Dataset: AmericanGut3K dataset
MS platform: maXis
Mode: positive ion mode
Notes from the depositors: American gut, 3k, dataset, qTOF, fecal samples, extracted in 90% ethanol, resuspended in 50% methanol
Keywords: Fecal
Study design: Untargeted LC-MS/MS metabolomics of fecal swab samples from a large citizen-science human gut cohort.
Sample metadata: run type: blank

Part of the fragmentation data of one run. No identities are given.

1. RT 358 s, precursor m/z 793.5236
    216.881 | 100
    347.740 | 97
    478.167 | 91
    226.037 | 73
    248.997 | 73
    426.970 | 73
    453.175 | 70
    634.152 | 70
    489.406 | 64
    515.318 | 64
    560.811 | 64
    117.089 | 61
    754.997 | 61
    613.398 | 58
    613.964 | 55
    622.417 | 55
    718.579 | 55
    729.930 | 55
    776.010 | 55
    479.997 | 52
    674.029 | 52
    752.943 | 52
    782.944 | 52
    791.579 | 52
    482.006 | 48
    790.562 | 48

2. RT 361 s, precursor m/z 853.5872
    853.591 | 100
    775.058 | 8
    849.625 | 8
    563.179 | 6
    176.141 | 6
    186.962 | 5
    850.630 | 5
    233.177 | 5
    822.045 | 5
    849.419 | 4
    381.276 | 4
    718.627 | 4
    532.749 | 4
    851.117 | 4
    465.338 | 4
    703.080 | 4
    851.624 | 4
    414.857 | 3
    553.124 | 3
    184.967 | 3
    549.020 | 3
    807.993 | 3

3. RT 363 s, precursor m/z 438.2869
    438.290 | 100
    98.985 | 11
    164.919 | 10
    396.272 | 10
    401.795 | 9
    435.243 | 8
    175.132 | 8
    103.037 | 7
    117.089 | 6
    204.805 | 6

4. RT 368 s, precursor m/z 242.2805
    242.281 | 100
    85.102 | 11
    190.949 | 7
    135.079 | 7

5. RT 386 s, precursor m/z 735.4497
    735.446 | 100
    689.457 | 11
    586.726 | 9
    171.061 | 8
    261.184 | 7
    457.274 | 7
    197.155 | 6
    462.863 | 6
    733.317 | 6
    732.483 | 6
    143.044 | 6
    319.203 | 6
    676.937 | 6
    424.180 | 6
    731.249 | 5
    115.037 | 5
    665.363 | 5
    732.400 | 5
    143.104 | 5
    631.398 | 5
    669.776 | 5
    681.118 | 5
    524.283 | 4
    587.391 | 4
    87.033 | 4
    350.351 | 4
    418.260 | 4
    471.177 | 4
    589.367 | 4
    691.450 | 4

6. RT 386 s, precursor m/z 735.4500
    735.448 | 100
    689.445 | 13
    319.259 | 8
    159.140 | 7
    536.571 | 7
    131.032 | 6
    426.403 | 6
    311.127 | 6
    427.177 | 6
    643.443 | 5
    261.168 | 5
    314.273 | 5
    397.182 | 5
    732.063 | 5
    732.505 | 5
    690.462 | 5
    631.395 | 4
    429.846 | 4
    309.108 | 3
    644.443 | 3

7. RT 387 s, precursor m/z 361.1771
    361.176 | 100
    323.234 | 14
    119.040 | 13
    151.094 | 8
    121.063 | 7
    323.014 | 7
    123.118 | 6
    344.238 | 6
    341.231 | 6
    167.034 | 5
    175.921 | 5

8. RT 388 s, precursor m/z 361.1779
    361.176 | 100
    80.951 | 14
    230.917 | 11
    337.898 | 11
    359.199 | 10
    146.974 | 9
    342.211 | 8
    242.104 | 6
    251.233 | 6
    166.054 | 5

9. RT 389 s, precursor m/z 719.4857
    719.491 | 100
    422.955 | 10
    595.934 | 8
    561.234 | 8
    715.573 | 8
    203.138 | 7
    672.852 | 7
    231.173 | 7
    493.138 | 7
    677.432 | 6
    664.504 | 5
    428.320 | 5
    679.018 | 5
    577.081 | 5
    648.382 | 5
    662.197 | 5
    449.286 | 5
    448.978 | 5
    516.978 | 5
    716.534 | 4
    651.888 | 4
    576.903 | 3
    648.333 | 3

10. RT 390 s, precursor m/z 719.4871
    719.494 | 100
    685.294 | 13
    644.890 | 10
    185.055 | 10
    289.700 | 10
    441.001 | 10
    87.048 | 9
    101.005 | 9
    546.979 | 9
    366.718 | 9
    164.934 | 8
    286.251 | 8
    221.129 | 7
    505.312 | 7
    304.991 | 7
    355.006 | 7
    269.127 | 7
    659.339 | 7
    677.434 | 7
    391.196 | 6
    469.307 | 6
    717.347 | 6
    343.004 | 6
    383.167 | 6
    717.395 | 6

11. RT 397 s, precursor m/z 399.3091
    399.311 | 100
    341.269 | 9
    327.962 | 8
    397.254 | 7
    353.958 | 7
    379.328 | 7
    100.045 | 6
    296.269 | 6
    290.922 | 6
    357.965 | 6
    199.066 | 6
    352.748 | 5
    373.801 | 5
    149.141 | 5
    171.163 | 5
    294.751 | 5
    397.313 | 4

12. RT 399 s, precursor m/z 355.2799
    355.281 | 100
    331.297 | 13
    353.225 | 11
    237.182 | 10
    353.282 | 10
    107.052 | 9
    349.313 | 8
    326.998 | 7
    76.026 | 7
    125.134 | 7
    100.065 | 7
    291.805 | 7
    129.073 | 6
    253.272 | 6
    332.314 | 6
    206.002 | 5
    332.846 | 5
    130.086 | 5
    334.998 | 5
    256.852 | 5
    77.005 | 5

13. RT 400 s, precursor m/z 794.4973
    794.503 | 100
    747.484 | 34
    748.458 | 16
    731.966 | 14
    747.529 | 14
    415.219 | 10
    734.219 | 10
    675.408 | 9
    715.030 | 9
    792.158 | 9
    749.494 | 8
    792.595 | 8
    268.267 | 8
    381.189 | 8
    539.527 | 7
    647.402 | 7

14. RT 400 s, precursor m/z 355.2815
    355.283 | 100
    331.298 | 24
    149.097 | 14
    353.189 | 11
    77.008 | 10
    230.216 | 9
    332.308 | 9
    331.234 | 9
    184.986 | 9
    117.075 | 7
    230.121 | 7
    135.084 | 7
    155.026 | 7
    329.267 | 7
    187.117 | 6
    261.034 | 6
    314.298 | 6
    310.265 | 5
    271.122 | 5
    295.254 | 5
    294.228 | 4
    297.118 | 4
    313.281 | 4

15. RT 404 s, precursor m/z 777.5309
    777.533 | 100
    538.522 | 6
    588.555 | 5
    774.478 | 5
    260.051 | 5
    735.006 | 5
    153.126 | 4
    218.125 | 4
    215.130 | 4
    752.427 | 4
    775.258 | 4
    201.012 | 4
    720.107 | 4
    773.580 | 4
    629.526 | 4
    679.456 | 3
    690.518 | 3
    736.973 | 3
    498.006 | 3
    563.361 | 3

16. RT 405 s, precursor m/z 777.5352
    777.540 | 100
    215.164 | 9
    774.632 | 8
    234.873 | 7
    427.194 | 7
    130.086 | 7
    330.337 | 7
    449.395 | 6
    233.174 | 6
    342.285 | 6
    773.578 | 6
    491.270 | 5
    739.214 | 5
    527.522 | 5
    774.558 | 5
    697.207 | 4
    758.374 | 4
    775.663 | 4

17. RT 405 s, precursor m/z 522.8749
    117.096 | 100
    184.071 | 73
    463.313 | 73
    477.822 | 73
    521.270 | 70
    296.831 | 64
    173.136 | 52
    242.281 | 52
    389.251 | 52
    503.872 | 50
    326.891 | 48
    507.528 | 39
    512.823 | 39
    380.966 | 36
    402.847 | 36

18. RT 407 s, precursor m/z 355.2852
    331.295 | 100
    332.302 | 52
    265.252 | 39
    108.859 | 38
    75.021 | 37
    186.226 | 32
    171.044 | 29
    97.101 | 27
    347.058 | 27
    117.061 | 25
    119.077 | 21
    142.946 | 20
    297.114 | 20
    313.290 | 19
    320.286 | 17
    107.055 | 16
    301.866 | 16
    347.945 | 16
    140.075 | 15
    349.308 | 15

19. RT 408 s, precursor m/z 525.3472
    525.355 | 100
    117.089 | 16
    509.403 | 15
    89.061 | 12
    467.466 | 10
    510.405 | 10
    157.102 | 10
    327.219 | 8
    440.997 | 7
    181.135 | 7
    195.132 | 7
    183.209 | 7
    125.132 | 6
    511.208 | 6
    242.281 | 6
    273.027 | 6
    215.144 | 6
    295.049 | 6
    468.203 | 6
    521.526 | 6
    509.164 | 5
    85.104 | 5
    337.233 | 5
    177.135 | 5
    228.918 | 5
    405.310 | 5
    468.360 | 5
    523.158 | 5
    128.047 | 5
    439.015 | 5
    186.126 | 4
    473.267 | 4
    301.266 | 4
    408.067 | 4

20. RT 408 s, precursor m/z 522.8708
    186.127 | 100
    215.139 | 55
    117.091 | 53
    497.091 | 53
    521.265 | 47
    118.092 | 43
    302.826 | 43
    157.104 | 42
    220.118 | 42
    331.702 | 41
    342.129 | 41
    514.359 | 39
    509.410 | 35
    521.225 | 31
    495.839 | 30
    175.135 | 28
    280.164 | 27
    364.854 | 24

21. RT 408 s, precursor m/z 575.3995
    532.987 | 100
    572.045 | 91
    432.787 | 86
    408.223 | 59
    573.375 | 59
    323.030 | 57
    555.429 | 48
    154.918 | 45
    366.047 | 43
    413.983 | 43
    177.111 | 39
    257.932 | 39
    556.274 | 36

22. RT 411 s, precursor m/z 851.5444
    851.532 | 100
    805.550 | 9
    142.954 | 9
    506.104 | 9
    848.610 | 8
    439.236 | 8
    748.495 | 7
    794.542 | 7
    806.539 | 7
    87.043 | 6
    175.072 | 5
    189.090 | 5
    198.016 | 5
    809.006 | 5
    413.719 | 5
    524.501 | 5
    698.406 | 5
    847.590 | 5
    200.184 | 4
    533.277 | 4
    733.041 | 4
    801.528 | 4

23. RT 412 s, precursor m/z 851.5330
    851.533 | 100
    805.529 | 15
    806.534 | 9
    579.304 | 9
    149.021 | 8
    328.735 | 8
    94.066 | 7
    498.100 | 7
    703.502 | 6
    88.051 | 6
    529.049 | 6
    437.196 | 5
    616.103 | 5
    621.428 | 5
    514.365 | 5
    520.259 | 5
    848.556 | 5
    759.509 | 5
    807.292 | 4
    263.197 | 4
    847.538 | 4

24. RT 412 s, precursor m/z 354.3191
    117.071 | 100
    354.321 | 100
    313.296 | 72
    134.974 | 64
    225.164 | 64
    125.076 | 60
    75.026 | 53
    124.088 | 45
    131.090 | 45
    193.196 | 45
    147.119 | 43
    95.019 | 42
    230.139 | 42
    93.034 | 38

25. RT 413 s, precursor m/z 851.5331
    851.531 | 100
    847.573 | 16
    87.043 | 9
    747.486 | 9
    735.456 | 6
    224.174 | 5
    806.522 | 5
    464.306 | 5
    526.040 | 5
    848.598 | 5
    243.156 | 5
    242.290 | 4
    164.930 | 4
    683.068 | 4
    836.279 | 4
    676.431 | 4
    701.057 | 3
    842.735 | 3
    299.250 | 3
    551.362 | 3
    805.520 | 3
    840.461 | 3
    806.577 | 3
    807.511 | 3
    849.080 | 3
    145.083 | 3
    437.190 | 3
    563.958 | 3
    689.448 | 3
    808.001 | 3
    351.201 | 3
    410.855 | 3
    706.455 | 3

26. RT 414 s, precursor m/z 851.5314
    851.534 | 100
    127.044 | 10
    806.561 | 9
    589.348 | 6
    848.604 | 6
    397.169 | 6
    495.008 | 6
    485.293 | 6
    755.479 | 6
    805.541 | 6
    644.608 | 6
    131.118 | 5
    145.074 | 5
    500.212 | 5
    805.438 | 5
    681.989 | 5
    807.963 | 4
    848.520 | 4
    371.321 | 4
    200.150 | 4
    201.160 | 4
    467.296 | 4
    676.376 | 4
    751.332 | 4
    806.523 | 4
    291.201 | 4
    605.375 | 4
    691.419 | 4
    790.820 | 4
    831.005 | 4
    714.071 | 3
    356.254 | 3
    652.972 | 3
    683.371 | 3

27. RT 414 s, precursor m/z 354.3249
    331.304 | 100
    354.326 | 88
    313.294 | 64
    145.108 | 54
    349.316 | 54
    308.918 | 52
    95.017 | 50
    296.845 | 50
    99.986 | 46
    76.031 | 43
    147.087 | 43
    338.279 | 43
    89.043 | 39
    117.072 | 39
    332.307 | 39
    332.920 | 38
    337.290 | 38
    196.124 | 36
    97.046 | 32
    113.029 | 32

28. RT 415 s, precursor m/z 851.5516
    805.540 | 100
    466.889 | 78
    295.169 | 51
    847.592 | 49
    848.577 | 44
    803.449 | 39
    440.002 | 35
    679.718 | 29
    773.005 | 29
    531.307 | 28
    747.486 | 28
    442.816 | 26
    779.409 | 26
    739.862 | 25
    647.394 | 23

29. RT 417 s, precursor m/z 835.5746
    835.578 | 100
    285.248 | 8
    103.098 | 8
    819.127 | 7
    146.087 | 7
    142.951 | 6
    480.318 | 6
    549.035 | 6
    623.491 | 6
    755.961 | 6
    764.769 | 6
    778.477 | 6
    793.151 | 6
    329.197 | 5
    668.607 | 5
    834.030 | 5
    832.561 | 5
    475.989 | 4
    511.152 | 4
    832.607 | 4

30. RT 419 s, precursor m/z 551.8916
    233.171 | 100
    117.091 | 90
    161.095 | 71
    490.815 | 57
    448.297 | 53
    107.964 | 51
    486.117 | 45
    508.124 | 43
    389.271 | 41
    462.974 | 41
    290.268 | 37
    348.175 | 35
    503.288 | 35
    488.349 | 33
    518.050 | 33

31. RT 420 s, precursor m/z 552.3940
    117.089 | 100
    302.705 | 38
    186.129 | 36
    215.149 | 34
    535.755 | 32
    486.223 | 31
    217.952 | 30
    163.909 | 29
    309.854 | 29
    81.032 | 27
    291.205 | 26
    515.357 | 26
    481.831 | 23
    505.330 | 22
    262.196 | 21
    545.351 | 20
    416.902 | 19

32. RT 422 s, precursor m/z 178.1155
    119.049 | 100
    91.053 | 59

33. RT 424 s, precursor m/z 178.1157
    119.051 | 100
    160.113 | 50
    105.070 | 42
    106.863 | 23

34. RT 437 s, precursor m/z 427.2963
    427.301 | 100
    211.934 | 7
    284.143 | 5
    119.089 | 3
    424.509 | 3
    411.276 | 3
    371.276 | 3

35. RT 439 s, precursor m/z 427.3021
    427.304 | 100
    425.292 | 5
    409.198 | 5
    123.079 | 4
    90.976 | 4
    153.097 | 4
    327.307 | 4
    425.235 | 4
    245.222 | 4
    356.319 | 4
    210.104 | 3
    305.119 | 3
    400.760 | 3
    293.120 | 3
    354.326 | 3

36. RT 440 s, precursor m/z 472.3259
    238.911 | 100
    98.984 | 76
    205.941 | 65
    168.056 | 59
    424.723 | 57
    380.088 | 51

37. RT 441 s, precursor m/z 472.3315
    472.333 | 100
    111.047 | 13
    395.791 | 12
    118.091 | 11
    267.022 | 10

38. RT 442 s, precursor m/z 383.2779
    383.274 | 100
    381.330 | 13
    302.827 | 8
    147.110 | 6
    159.103 | 5
    267.139 | 5
    343.235 | 5

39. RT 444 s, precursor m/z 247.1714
    124.086 | 100
    247.168 | 13

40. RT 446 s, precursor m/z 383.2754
    383.278 | 100
    338.338 | 8
    216.199 | 6
    115.088 | 6
    217.142 | 6
    381.228 | 4
    381.327 | 4
